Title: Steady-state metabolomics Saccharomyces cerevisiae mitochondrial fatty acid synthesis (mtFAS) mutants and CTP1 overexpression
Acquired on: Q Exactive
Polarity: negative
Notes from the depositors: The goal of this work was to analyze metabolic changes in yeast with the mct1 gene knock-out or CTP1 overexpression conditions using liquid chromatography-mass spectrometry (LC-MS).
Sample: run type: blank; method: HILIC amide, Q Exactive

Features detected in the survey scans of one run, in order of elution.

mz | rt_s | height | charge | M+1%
209.083 | 173 | 1.6e6 | - | -
277.095 | 173 | 1.6e6 | - | -
163.099 | 173 | 1.5e6 | - | -
179.094 | 173 | 1.5e6 | - | -
238.110 | 173 | 1.5e6 | - | -
217.084 | 173 | 1.5e6 | - | -
265.084 | 173 | 1.4e6 | - | -
319.142 | 173 | 1.4e6 | - | -
307.142 | 173 | 1.4e6 | - | -
279.100 | 173 | 1.4e6 | - | -
330.122 | 173 | 1.4e6 | - | -
137.083 | 173 | 1.3e6 | - | -
271.095 | 173 | 1.3e6 | - | -
270.111 | 173 | 1.3e6 | - | -
256.120 | 173 | 1.3e6 | - | -
261.089 | 173 | 1.3e6 | - | -
267.111 | 173 | 1.3e6 | - | -
145.041 | 173 | 1.3e6 | - | -
318.122 | 173 | 1.3e6 | - | -
228.100 | 173 | 1.3e6 | - | -
95.062 | 173 | 1.3e6 | - | -
306.111 | 173 | 1.3e6 | - | -
304.131 | 173 | 1.2e6 | - | -
190.110 | 173 | 1.2e6 | - | -
206.068 | 173 | 1.2e6 | - | -
329.126 | 173 | 1.2e6 | - | -
309.121 | 173 | 1.2e6 | - | -
242.116 | 173 | 1.2e6 | - | -
295.131 | 173 | 1.1e6 | - | -
335.137 | 173 | 1.1e6 | - | -
323.137 | 173 | 1.1e6 | - | -
266.079 | 173 | 1.1e6 | - | -
182.072 | 173 | 1.1e6 | - | -
247.073 | 173 | 1.1e6 | - | -
192.089 | 173 | 1.1e6 | - | -
110.036 | 174 | 5.3e6 | - | -
94.041 | 174 | 2.3e6 | - | -
135.040 | 174 | 1.8e6 | - | -
165.042 | 174 | 1.6e6 | - | -
201.042 | 174 | 1.3e6 | - | -
246.099 | 174 | 1.2e6 | - | -
137.055 | 174 | 1.1e6 | - | -
157.060 | 174 | 1.5e6 | - | -
206.047 | 174 | 1.3e6 | - | -
217.109 | 174 | 1.1e6 | - | -
255.233 | 174 | 2.1e6 | - | -
281.248 | 174 | 1.1e6 | - | -
145.016 | 176 | 3.3e6 | - | -
224.069 | 176 | 1.3e6 | - | -
106.038 | 177 | 4.9e6 | - | -
106.036 | 177 | 2.8e6 | - | -
124.015 | 177 | 3.2e6 | - | -
136.056 | 177 | 1.5e6 | - | -
134.895 | 178 | 2.7e6 | - | -
135.971 | 178 | 1.1e6 | - | -
110.000 | 178 | 1.1e6 | - | -
289.095 | 178 | 1.1e6 | - | -
131.041 | 178 | 3.9e6 | - | -
118.005 | 178 | 3.0e6 | - | -
235.074 | 178 | 2.9e6 | - | -
171.031 | 178 | 2.6e6 | - | -
268.095 | 178 | 2.5e6 | - | -
185.071 | 178 | 2.1e6 | - | -
215.069 | 178 | 1.8e6 | - | -
226.093 | 178 | 1.7e6 | - | -
92.014 | 178 | 1.5e6 | - | -
185.058 | 178 | 1.4e6 | - | -
117.029 | 178 | 1.4e6 | - | -
292.095 | 178 | 1.3e6 | - | -
225.053 | 178 | 1.2e6 | - | -
131.045 | 179 | 4.9e6 | - | -
190.073 | 179 | 4.7e6 | - | -
119.049 | 179 | 2.5e6 | - | -
154.041 | 179 | 2.4e6 | - | -
176.058 | 179 | 2.1e6 | - | -
121.056 | 179 | 2.0e6 | - | -
173.066 | 179 | 1.9e6 | - | -
194.047 | 179 | 1.7e6 | - | -
164.066 | 179 | 1.6e6 | - | -
254.079 | 179 | 1.2e6 | - | -
170.055 | 179 | 1.2e6 | - | -
158.060 | 179 | 1.1e6 | - | -
125.055 | 179 | 1.2e6 | - | -
116.929 | 180 | 4.4e6 | - | -
82.030 | 181 | 6.9e6 | - | -
81.046 | 181 | 5.0e6 | - | -
123.031 | 181 | 1.6e6 | - | -
142.016 | 181 | 1.6e6 | - | -
134.056 | 181 | 1.5e6 | - | -
91.013 | 181 | 1.5e6 | - | -
172.027 | 181 | 1.4e6 | - | -
163.026 | 181 | 1.2e6 | - | -
214.073 | 181 | 6.9e6 | - | -
141.021 | 181 | 6.0e6 | - | -
188.058 | 181 | 5.7e6 | - | -
181.052 | 181 | 5.1e6 | - | -
104.026 | 181 | 4.8e6 | - | -
144.044 | 181 | 4.4e6 | - | -
187.074 | 181 | 4.2e6 | - | -
174.042 | 181 | 3.1e6 | - | -
133.016 | 181 | 2.7e6 | - | -
129.033 | 181 | 2.7e6 | - | -
198.042 | 181 | 2.6e6 | - | -
176.047 | 181 | 2.6e6 | - | -
156.032 | 181 | 2.5e6 | - | -
167.036 | 181 | 2.4e6 | - | -
189.042 | 181 | 2.2e6 | - | -
114.010 | 181 | 2.1e6 | - | -
230.068 | 181 | 1.9e6 | - | -
177.042 | 181 | 1.9e6 | - | -
221.058 | 181 | 1.8e6 | - | -
214.093 | 181 | 1.7e6 | - | -
211.063 | 181 | 1.5e6 | - | -
147.040 | 181 | 1.5e6 | - | -
176.066 | 181 | 1.4e6 | - | -
173.058 | 181 | 1.3e6 | - | -
160.015 | 181 | 1.2e6 | - | -
211.082 | 181 | 1.2e6 | - | -
291.111 | 182 | 3.1e6 | - | -
279.111 | 182 | 2.6e6 | - | -
82.041 | 183 | 6.9e6 | - | -
106.038 | 183 | 6.2e6 | - | -
99.020 | 183 | 4.0e6 | - | -
111.020 | 183 | 3.5e6 | - | -
123.020 | 183 | 3.4e6 | - | -
106.046 | 183 | 3.2e6 | - | -
106.037 | 183 | 2.9e6 | - | -
97.005 | 183 | 2.1e6 | - | -
133.056 | 183 | 2.0e6 | - | -
106.035 | 183 | 1.7e6 | - | -
108.034 | 183 | 1.4e6 | - | -
238.092 | 183 | 1.4e6 | - | -
175.026 | 183 | 1.4e6 | - | -
213.053 | 183 | 1.3e6 | - | -
118.045 | 183 | 1.1e6 | - | -
108.021 | 183 | 5.9e6 | - | -
200.058 | 183 | 5.2e6 | - | -
131.041 | 183 | 5.0e6 | - | -
144.020 | 183 | 4.5e6 | - | -
124.015 | 183 | 4.4e6 | - | -
238.085 | 183 | 4.4e6 | - | -
135.031 | 183 | 4.1e6 | - | -
145.016 | 183 | 4.1e6 | - | -
132.021 | 183 | 4.0e6 | - | -
118.005 | 183 | 4.0e6 | - | -
146.047 | 183 | 3.7e6 | - | -
150.031 | 183 | 3.7e6 | - | -
197.058 | 183 | 3.7e6 | - | -
186.042 | 183 | 3.6e6 | - | -
102.010 | 183 | 3.2e6 | - | -
119.045 | 183 | 3.2e6 | - | -
133.016 | 183 | 3.0e6 | - | -
156.032 | 183 | 3.0e6 | - | -
198.042 | 183 | 2.8e6 | - | -
250.084 | 183 | 2.8e6 | - | -
168.032 | 183 | 2.7e6 | - | -
227.069 | 183 | 2.6e6 | - | -
262.084 | 183 | 2.5e6 | - | -
140.026 | 183 | 2.5e6 | - | -
77.014 | 183 | 2.4e6 | - | -
121.056 | 183 | 2.4e6 | - | -
239.069 | 183 | 2.3e6 | - | -
130.029 | 183 | 2.3e6 | - | -
180.032 | 183 | 2.3e6 | - | -
103.018 | 183 | 2.2e6 | - | -
183.042 | 183 | 2.1e6 | - | -
221.058 | 183 | 2.1e6 | - | -
290.116 | 183 | 2.1e6 | - | -
209.058 | 183 | 2.0e6 | - | -
317.126 | 183 | 1.8e6 | - | -
157.016 | 183 | 1.7e6 | - | -
103.031 | 183 | 1.7e6 | - | -
232.084 | 183 | 1.7e6 | - | -
128.013 | 183 | 1.6e6 | - | -
183.031 | 183 | 1.6e6 | - | -
169.039 | 183 | 1.5e6 | - | -
143.049 | 183 | 1.5e6 | - | -
266.079 | 183 | 1.4e6 | - | -
330.122 | 183 | 1.4e6 | - | -
185.058 | 183 | 1.3e6 | - | -
185.066 | 183 | 1.3e6 | - | -
184.026 | 183 | 1.2e6 | - | -
134.000 | 183 | 1.2e6 | - | -
292.095 | 183 | 1.2e6 | - | -
210.042 | 183 | 1.1e6 | - | -
225.053 | 183 | 1.1e6 | - | -
289.095 | 184 | 1.1e6 | - | -
106.045 | 184 | 4.9e6 | - | -
114.010 | 185 | 2.1e6 | - | -
106.005 | 185 | 2.1e6 | - | -
148.015 | 185 | 1.3e6 | - | -
94.005 | 185 | 1.3e6 | - | -
91.013 | 185 | 1.3e6 | - | -
162.042 | 185 | 1.2e6 | - | -
107.013 | 185 | 1.1e6 | - | -
82.041 | 185 | 3.8e6 | - | -
255.233 | 186 | 1.9e6 | - | -
82.030 | 186 | 5.6e6 | - | -
81.046 | 186 | 3.9e6 | - | -
282.110 | 186 | 2.0e6 | - | -
